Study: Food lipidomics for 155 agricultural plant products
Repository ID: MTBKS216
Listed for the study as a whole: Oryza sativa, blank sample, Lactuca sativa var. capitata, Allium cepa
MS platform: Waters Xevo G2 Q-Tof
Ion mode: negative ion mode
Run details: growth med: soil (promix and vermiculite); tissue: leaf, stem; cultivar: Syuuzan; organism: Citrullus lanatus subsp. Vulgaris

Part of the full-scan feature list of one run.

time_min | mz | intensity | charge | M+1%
6.54 | 952.6389 | 3.0e2 | - | -
6.54 | 938.5219 | 2.2e2 | - | -
6.54 | 764.6105 | 7.3e2 | - | -
6.54 | 902.6637 | 2.6e2 | - | -
6.54 | 187.9387 | 2.6e2 | - | -
6.55 | 123.0561 | 3.4e2 | - | -
6.55 | 696.6368 | 2.4e2 | - | -
6.56 | 159.9777 | 4.2e2 | - | -
6.56 | 939.6407 | 3.6e2 | - | -
6.56 | 137.0359 | 3.1e2 | - | -
6.56 | 672.4625 | 3.0e2 | - | -
6.56 | 697.4791 | 2.2e2 | - | -
6.56 | 1105.7589 | 2.0e2 | - | -
6.56 | 1441.9194 | 5.7e2 | - | -
6.57 | 955.5948 | 2.8e2 | - | -
6.57 | 939.5444 | 2.7e2 | - | -
6.57 | 144.8809 | 4.3e2 | - | -
6.58 | 857.6535 | 5.0e2 | - | -
6.58 | 542.5399 | 3.0e2 | - | -
6.58 | 917.6599 | 2.7e2 | - | -
6.58 | 954.5946 | 2.3e2 | - | -
6.58 | 1442.9303 | 4.9e2 | - | -
6.58 | 588.5114 | 3.6e2 | - | -
6.59 | 1129.7546 | 2.1e2 | - | -
6.59 | 871.6195 | 4.0e2 | - | -
6.59 | 764.6324 | 3.6e2 | - | -
6.59 | 671.4630 | 6.8e2 | - | -
6.60 | 694.4510 | 3.9e2 | - | -
6.60 | 1132.7077 | 2.0e2 | - | -
6.60 | 123.0539 | 2.7e2 | - | -
6.60 | 1094.7966 | 2.5e2 | - | -
6.60 | 1417.9052 | 2.5e2 | - | -
6.61 | 731.6575 | 5.6e2 | - | -
6.61 | 144.8863 | 4.6e2 | - | -
6.61 | 318.7241 | 2.0e2 | - | -
6.61 | 937.5353 | 6.4e2 | - | -
6.61 | 199.8059 | 4.7e2 | - | -
6.62 | 1057.8016 | 6.3e2 | 1 | 47
6.62 | 730.6438 | 4.5e2 | - | -
6.62 | 917.6798 | 3.2e2 | - | -
6.62 | 742.6786 | 2.9e2 | - | -
6.62 | 692.4406 | 2.7e2 | - | -
6.62 | 879.6732 | 2.5e2 | - | -
6.62 | 672.4664 | 3.2e2 | - | -
6.62 | 951.5205 | 3.4e2 | - | -
6.62 | 160.8395 | 3.1e2 | - | -
6.62 | 588.5060 | 2.4e2 | - | -
6.62 | 765.6112 | 2.1e2 | - | -
6.63 | 322.7156 | 3.8e2 | - | -
6.63 | 1446.9468 | 3.3e2 | - | -
6.63 | 1033.7773 | 3.3e2 | - | -
6.63 | 697.4847 | 2.6e2 | - | -
6.63 | 542.5288 | 5.6e2 | - | -
6.63 | 299.2020 | 3.0e2 | - | -
6.64 | 981.7727 | 6.0e2 | - | -
6.64 | 741.6790 | 4.9e2 | - | -
6.64 | 938.5350 | 4.6e2 | - | -
6.64 | 693.4479 | 6.1e2 | - | -
6.64 | 199.7993 | 2.0e2 | - | -
6.65 | 101.9342 | 2.9e2 | - | -
6.65 | 981.7549 | 4.4e2 | - | -
6.65 | 939.5428 | 3.4e2 | 1 | 56
6.65 | 878.6682 | 5.0e2 | - | -
6.65 | 136.0515 | 2.9e2 | - | -
6.65 | 106.0435 | 2.7e2 | - | -
6.66 | 299.1986 | 4.4e2 | - | -
6.66 | 1442.9418 | 2.8e2 | - | -
6.66 | 983.7835 | 2.3e2 | - | -
6.66 | 982.7604 | 3.3e2 | - | -
6.66 | 123.0565 | 2.0e2 | - | -
6.67 | 671.4636 | 6.9e2 | - | -
6.67 | 757.6641 | 4.2e2 | - | -
6.67 | 107.0295 | 2.2e2 | - | -
6.67 | 800.6842 | 7.2e2 | - | -
6.67 | 1445.9820 | 4.9e2 | - | -
6.68 | 693.4552 | 7.3e2 | 1 | 46
6.68 | 672.4668 | 4.3e2 | - | -
6.68 | 783.6958 | 3.8e2 | - | -
6.68 | 1057.7921 | 2.2e2 | - | -
6.69 | 897.6751 | 3.4e2 | - | -
6.69 | 871.6132 | 3.2e2 | - | -
6.69 | 773.6675 | 3.6e2 | - | -
6.69 | 670.4362 | 3.3e2 | - | -
6.69 | 322.7167 | 2.7e2 | - | -
6.69 | 159.9749 | 2.6e2 | - | -
6.69 | 219.8420 | 2.4e2 | - | -
6.69 | 142.8848 | 2.1e2 | - | -
6.70 | 199.8072 | 3.4e2 | - | -
6.70 | 769.6729 | 3.2e2 | - | -
6.70 | 734.4656 | 2.1e2 | - | -
6.70 | 799.6757 | 7.0e2 | - | -
6.70 | 752.6844 | 6.3e2 | - | -
6.70 | 801.6748 | 3.0e2 | - | -
6.71 | 1442.9077 | 3.4e2 | - | -
6.71 | 672.4762 | 3.1e2 | - | -
6.71 | 102.9303 | 2.8e2 | - | -
6.71 | 692.4458 | 2.5e2 | - | -
6.71 | 148.0511 | 2.4e2 | - | -
6.71 | 743.6515 | 1.9e2 | - | -
6.71 | 137.0083 | 3.1e2 | - | -
6.71 | 169.0520 | 2.6e2 | - | -
6.72 | 937.5329 | 5.1e2 | - | -
6.72 | 121.0388 | 4.4e2 | - | -
6.72 | 940.7118 | 3.3e2 | - | -
6.72 | 791.4171 | 2.8e2 | - | -
6.72 | 982.7601 | 2.5e2 | - | -
6.72 | 1446.9641 | 2.0e2 | - | -
6.72 | 693.4501 | 6.8e2 | - | -
6.72 | 1146.7959 | 6.0e2 | - | -
6.72 | 937.5198 | 3.6e2 | - | -
6.73 | 853.6628 | 3.0e2 | - | -
6.73 | 1465.8957 | 2.0e2 | - | -
6.73 | 1120.7785 | 6.3e2 | - | -
6.73 | 299.2030 | 4.2e2 | - | -
6.73 | 199.8033 | 4.1e2 | - | -
6.73 | 939.6987 | 3.0e2 | - | -
6.73 | 732.4465 | 2.7e2 | - | -
6.73 | 134.0364 | 2.3e2 | - | -
6.73 | 107.0251 | 2.1e2 | - | -
6.74 | 1119.7693 | 5.4e2 | - | -
6.74 | 691.4414 | 5.4e2 | - | -
6.74 | 854.6515 | 3.9e2 | - | -
6.75 | 672.4693 | 4.1e2 | - | -
6.75 | 101.9321 | 4.1e2 | - | -
6.75 | 1121.7818 | 3.5e2 | - | -
6.75 | 696.4649 | 2.1e2 | - | -
6.76 | 142.8826 | 3.2e2 | - | -
6.76 | 159.9768 | 2.7e2 | - | -
6.76 | 1086.7941 | 2.5e2 | - | -
6.76 | 1130.8267 | 6.4e2 | - | -
6.76 | 144.9239 | 2.4e2 | - | -
6.77 | 937.5455 | 4.2e2 | - | -
6.77 | 320.7139 | 4.1e2 | - | -
6.77 | 1442.9204 | 3.1e2 | - | -
6.77 | 201.9553 | 3.0e2 | - | -
6.77 | 670.4639 | 3.4e2 | - | -
6.77 | 694.4518 | 2.8e2 | - | -
6.77 | 1086.7941 | 2.5e2 | - | -
6.78 | 954.5229 | 3.2e2 | - | -
6.78 | 882.7018 | 2.1e2 | - | -
6.78 | 672.4748 | 2.0e2 | - | -
6.78 | 542.5294 | 6.4e2 | - | -
6.78 | 195.8098 | 4.9e2 | - | -
6.79 | 1444.9193 | 6.8e2 | - | -
6.79 | 142.8798 | 2.4e2 | - | -
6.79 | 144.8809 | 3.7e2 | - | -
6.79 | 692.4399 | 3.5e2 | - | -
6.80 | 670.4488 | 5.0e2 | - | -
6.80 | 1420.9369 | 3.4e2 | - | -
6.80 | 1441.9179 | 3.2e2 | - | -
6.80 | 1120.7488 | 3.0e2 | - | -
6.80 | 1130.8001 | 3.0e2 | - | -
6.80 | 951.5130 | 2.0e2 | - | -
6.80 | 848.6077 | 2.2e2 | - | -
6.80 | 854.6762 | 2.2e2 | - | -
6.81 | 322.7115 | 3.5e2 | - | -
6.81 | 937.5417 | 5.4e2 | - | -
6.81 | 148.0499 | 2.6e2 | - | -
6.81 | 134.8951 | 2.5e2 | - | -
6.82 | 485.2842 | 2.3e2 | - | -
6.82 | 672.4721 | 3.0e2 | - | -
6.83 | 231.9317 | 3.1e2 | - | -
6.85 | 1467.9523 | 3.4e2 | - | -
6.85 | 146.9659 | 2.3e2 | - | -
6.85 | 642.3240 | 5.2e2 | - | -
6.85 | 1419.9236 | 3.8e2 | - | -
6.85 | 697.4852 | 2.5e2 | - | -
6.86 | 640.3306 | 5.3e2 | - | -
6.86 | 320.7141 | 4.2e2 | - | -
6.87 | 199.8053 | 7.6e2 | - | -
6.87 | 121.0344 | 4.4e2 | - | -
6.87 | 136.0499 | 2.0e2 | - | -
6.87 | 533.4777 | 1.9e2 | - | -
6.88 | 551.5394 | 4.9e2 | - | -
6.88 | 547.4764 | 3.0e2 | - | -
6.88 | 187.9409 | 2.7e2 | - | -
6.88 | 643.3289 | 2.6e2 | - | -
6.88 | 182.8393 | 2.2e2 | - | -
6.88 | 644.3210 | 2.1e2 | - | -
6.89 | 482.4885 | 3.5e2 | - | -
6.89 | 694.4510 | 3.1e2 | - | -
6.89 | 1420.9391 | 2.3e2 | - | -
6.90 | 640.3213 | 6.0e2 | - | -
6.90 | 938.5352 | 2.8e2 | - | -
6.90 | 1448.9695 | 2.3e2 | - | -
6.91 | 299.2017 | 5.2e2 | - | -
6.93 | 692.4369 | 3.1e2 | - | -
6.93 | 121.0407 | 3.0e2 | - | -
6.93 | 134.0337 | 2.0e2 | - | -
6.94 | 694.4671 | 2.8e2 | - | -
6.94 | 951.5176 | 2.3e2 | - | -
6.95 | 106.0403 | 2.8e2 | - | -
6.95 | 1443.9629 | 4.9e2 | - | -
6.96 | 695.4711 | 3.3e2 | - | -
6.96 | 696.4694 | 3.0e2 | - | -
6.97 | 124.0528 | 3.9e2 | - | -
6.97 | 670.4557 | 3.6e2 | - | -
6.97 | 144.8797 | 3.4e2 | - | -
6.97 | 791.4056 | 2.2e2 | - | -
6.97 | 695.4921 | 2.0e2 | - | -
6.97 | 1059.8031 | 3.8e2 | - | -
6.97 | 101.9318 | 2.4e2 | - | -
6.97 | 584.5168 | 4.7e2 | - | -
6.97 | 1444.9135 | 2.2e2 | - | -
6.98 | 123.0557 | 2.4e2 | - | -
6.98 | 1060.8323 | 2.1e2 | - | -
6.99 | 672.4749 | 4.0e2 | - | -
6.99 | 318.7238 | 2.0e2 | - | -
6.99 | 937.5460 | 6.4e2 | - | -
6.99 | 219.8432 | 3.8e2 | - | -
6.99 | 1419.9620 | 2.0e2 | 1 | 56
6.99 | 670.4613 | 4.7e2 | - | -
7.00 | 322.7118 | 4.0e2 | - | -
7.00 | 106.0430 | 2.7e2 | - | -
7.01 | 1446.9520 | 5.1e2 | 1 | 78
7.01 | 231.9327 | 2.7e2 | - | -
7.02 | 937.5361 | 5.2e2 | - | -
7.02 | 255.8207 | 2.3e2 | - | -
7.02 | 913.6975 | 2.2e2 | - | -
7.02 | 299.2065 | 4.4e2 | - | -
7.02 | 583.5136 | 3.3e2 | - | -
7.02 | 980.6686 | 2.5e2 | - | -
7.03 | 695.4548 | 3.2e2 | - | -
7.03 | 144.8850 | 2.6e2 | - | -
7.03 | 134.0371 | 2.4e2 | - | -
7.03 | 884.7005 | 6.7e2 | - | -
7.03 | 692.4445 | 2.8e2 | - | -
7.03 | 320.7220 | 2.5e2 | - | -
7.03 | 136.0509 | 2.2e2 | - | -
7.04 | 884.7119 | 6.2e2 | - | -
7.04 | 479.4818 | 4.3e2 | - | -
7.04 | 577.5582 | 3.2e2 | - | -
7.04 | 672.4722 | 3.9e2 | - | -
7.05 | 110.0332 | 4.0e2 | - | -
7.05 | 1446.9611 | 5.1e2 | - | -
7.05 | 322.7120 | 3.8e2 | - | -
7.06 | 691.4339 | 5.6e2 | - | -
7.06 | 142.8813 | 3.1e2 | - | -
7.06 | 119.0254 | 2.6e2 | - | -
7.06 | 137.0086 | 2.6e2 | - | -
7.06 | 121.0338 | 2.1e2 | - | -
7.07 | 299.2000 | 5.9e2 | - | -
7.07 | 1421.9679 | 3.9e2 | - | -
7.07 | 219.8427 | 3.7e2 | - | -
7.07 | 937.5256 | 4.2e2 | - | -
7.07 | 577.5493 | 3.6e2 | - | -
7.07 | 221.8390 | 2.8e2 | - | -
7.07 | 756.4480 | 2.7e2 | - | -
7.07 | 148.0476 | 2.7e2 | - | -
7.08 | 793.6227 | 2.8e2 | - | -
7.08 | 144.9227 | 2.3e2 | - | -
7.09 | 134.8954 | 2.0e2 | - | -
7.09 | 694.4568 | 4.8e2 | - | -
7.09 | 1442.9272 | 2.7e2 | 1 | 134
7.10 | 670.4569 | 5.0e2 | - | -
7.10 | 148.0531 | 2.4e2 | - | -
7.10 | 479.4818 | 2.7e2 | - | -
7.10 | 952.5294 | 2.5e2 | - | -
7.10 | 1449.9720 | 2.4e2 | - | -
7.10 | 137.0113 | 1.9e2 | - | -
7.10 | 219.8510 | 3.2e2 | - | -
7.10 | 130.0412 | 3.0e2 | - | -
7.10 | 1038.7955 | 2.5e2 | - | -
7.11 | 938.5296 | 4.5e2 | - | -
7.11 | 162.8360 | 3.1e2 | - | -
7.11 | 951.5143 | 2.2e2 | 1 | 70
7.11 | 1447.9728 | 6.0e2 | - | -
7.11 | 221.8433 | 2.9e2 | - | -
7.11 | 187.9376 | 2.0e2 | - | -
7.12 | 794.6234 | 6.2e2 | - | -
7.12 | 255.8204 | 2.5e2 | - | -
7.13 | 322.7156 | 3.7e2 | - | -
7.13 | 255.8258 | 2.2e2 | - | -
7.14 | 127.0539 | 3.5e2 | - | -
7.14 | 1419.9426 | 2.8e2 | - | -
7.14 | 148.0480 | 2.5e2 | - | -
7.14 | 146.9647 | 2.3e2 | - | -
7.14 | 117.0180 | 2.3e2 | - | -
7.15 | 299.2011 | 6.2e2 | - | -
7.15 | 937.5292 | 5.7e2 | - | -
7.15 | 1445.9344 | 5.3e2 | - | -
7.15 | 146.8801 | 1.9e2 | - | -
7.16 | 1448.9818 | 7.4e2 | - | -
7.16 | 144.8806 | 3.4e2 | - | -
7.16 | 159.9775 | 3.4e2 | - | -
7.17 | 672.4722 | 4.2e2 | - | -
7.17 | 952.5195 | 4.1e2 | - | -
7.17 | 967.7353 | 4.8e2 | - | -
7.18 | 195.8121 | 7.7e2 | - | -
7.18 | 967.7569 | 3.3e2 | - | -
7.18 | 696.4728 | 2.0e2 | - | -
7.18 | 910.4669 | 2.5e2 | - | -
7.18 | 939.5314 | 2.4e2 | - | -
7.19 | 693.4544 | 7.2e2 | - | -
7.19 | 694.4487 | 3.6e2 | - | -
7.19 | 320.7203 | 2.0e2 | - | -
7.19 | 142.8821 | 4.1e2 | - | -
7.19 | 1444.9201 | 2.6e2 | - | -
7.19 | 937.5481 | 5.7e2 | - | -
7.19 | 754.4182 | 3.2e2 | - | -
7.20 | 1422.9405 | 2.4e2 | - | -
7.20 | 123.0604 | 2.0e2 | - | -
7.20 | 146.9683 | 2.2e2 | - | -
7.20 | 127.0508 | 2.0e2 | - | -
7.21 | 882.7083 | 2.6e2 | - | -
7.21 | 951.5030 | 2.1e2 | - | -
7.21 | 299.2033 | 6.4e2 | 1 | 16
7.21 | 695.4645 | 5.2e2 | - | -
7.21 | 134.0351 | 2.4e2 | - | -
7.22 | 123.0548 | 2.4e2 | - | -
7.22 | 937.5279 | 3.5e2 | - | -
7.22 | 219.8448 | 3.4e2 | - | -
7.22 | 734.4519 | 2.2e2 | - | -
7.22 | 106.0409 | 2.1e2 | - | -
7.23 | 101.9309 | 2.4e2 | - | -
7.23 | 818.5748 | 2.2e2 | - | -
7.23 | 1443.9431 | 2.6e2 | - | -
7.23 | 696.4768 | 2.0e2 | - | -
7.24 | 670.4586 | 4.2e2 | - | -
7.24 | 671.4628 | 7.1e2 | - | -
7.24 | 199.8055 | 5.3e2 | - | -
7.24 | 144.8800 | 4.8e2 | - | -
7.24 | 1447.9657 | 5.6e2 | - | -
7.24 | 896.7203 | 4.4e2 | 1 | 42
7.24 | 693.4371 | 4.2e2 | - | -
7.24 | 672.4770 | 3.7e2 | - | -
7.24 | 1446.9849 | 3.4e2 | - | -
7.24 | 732.4445 | 2.3e2 | - | -
7.24 | 818.6101 | 2.3e2 | - | -
7.24 | 868.6098 | 2.0e2 | - | -
7.25 | 694.4638 | 3.1e2 | - | -
7.25 | 951.5247 | 3.9e2 | - | -
7.26 | 139.0503 | 2.6e2 | - | -
7.26 | 1448.9594 | 4.2e2 | - | -
7.27 | 695.4808 | 4.1e2 | - | -
7.27 | 299.2012 | 4.0e2 | - | -
7.27 | 121.0367 | 3.1e2 | - | -
7.27 | 769.3727 | 2.4e2 | - | -
7.27 | 159.9748 | 2.7e2 | - | -
7.27 | 955.5334 | 2.4e2 | - | -
7.28 | 691.4406 | 5.3e2 | 1 | 37
7.28 | 243.8990 | 2.0e2 | - | -
7.29 | 144.8813 | 5.5e2 | - | -
7.29 | 670.4489 | 5.0e2 | - | -
7.29 | 322.7132 | 2.6e2 | - | -
7.29 | 754.4218 | 2.1e2 | - | -
7.29 | 150.0656 | 1.9e2 | - | -
7.30 | 951.5069 | 2.9e2 | 1 | 77
7.30 | 1397.9681 | 1.9e2 | - | -
7.30 | 299.2061 | 4.6e2 | - | -
7.30 | 137.0130 | 3.0e2 | - | -
7.30 | 943.7607 | 2.1e2 | - | -
7.30 | 1424.9830 | 2.3e2 | - | -
7.30 | 1446.9511 | 2.2e2 | - | -
7.30 | 101.9349 | 2.2e2 | - | -
7.31 | 754.4397 | 2.4e2 | - | -
7.31 | 896.7090 | 3.2e2 | - | -
7.32 | 1423.9628 | 3.3e2 | - | -
7.32 | 134.0329 | 2.1e2 | - | -
7.32 | 130.0417 | 2.7e2 | - | -
7.32 | 159.9755 | 4.7e2 | - | -
7.32 | 107.0233 | 3.1e2 | - | -
7.33 | 938.5360 | 2.9e2 | - | -
7.33 | 120.0577 | 1.9e2 | - | -
7.33 | 732.4530 | 2.3e2 | - | -
7.34 | 324.7172 | 2.3e2 | - | -
7.34 | 162.8382 | 1.9e2 | - | -
7.35 | 696.4701 | 2.0e2 | - | -
7.35 | 693.4506 | 6.9e2 | 1 | 50
7.35 | 101.9346 | 3.3e2 | - | -
7.35 | 127.0480 | 2.2e2 | - | -
7.36 | 221.8462 | 2.7e2 | - | -
7.36 | 672.4729 | 2.6e2 | 1 | 43
7.37 | 938.5221 | 4.6e2 | - | -
7.37 | 575.5047 | 4.0e2 | - | -
7.38 | 543.4947 | 3.6e2 | - | -
7.38 | 121.0420 | 2.7e2 | - | -
7.38 | 553.5144 | 2.5e2 | - | -
7.39 | 694.4654 | 3.3e2 | - | -
7.39 | 670.3503 | 3.3e2 | - | -
7.39 | 668.3533 | 3.1e2 | - | -
7.39 | 544.4993 | 2.7e2 | - | -
7.39 | 187.9430 | 2.5e2 | - | -
7.39 | 697.4777 | 2.1e2 | - | -
7.39 | 219.8411 | 2.5e2 | - | -
7.39 | 672.4880 | 2.1e2 | - | -
7.41 | 694.4546 | 4.5e2 | - | -
7.42 | 195.8117 | 7.6e2 | - | -
7.42 | 146.9676 | 4.4e2 | - | -
7.43 | 106.0399 | 2.8e2 | - | -
7.43 | 670.4553 | 5.6e2 | - | -
7.43 | 219.8454 | 2.7e2 | - | -
7.44 | 671.4673 | 7.2e2 | - | -
7.44 | 691.4404 | 6.3e2 | 1 | 31
7.44 | 951.5223 | 4.2e2 | - | -
7.44 | 127.0492 | 2.0e2 | - | -
7.44 | 134.0375 | 2.8e2 | - | -
7.45 | 692.4322 | 2.1e2 | - | -
7.45 | 255.8256 | 2.2e2 | - | -
7.45 | 695.4605 | 4.3e2 | - | -
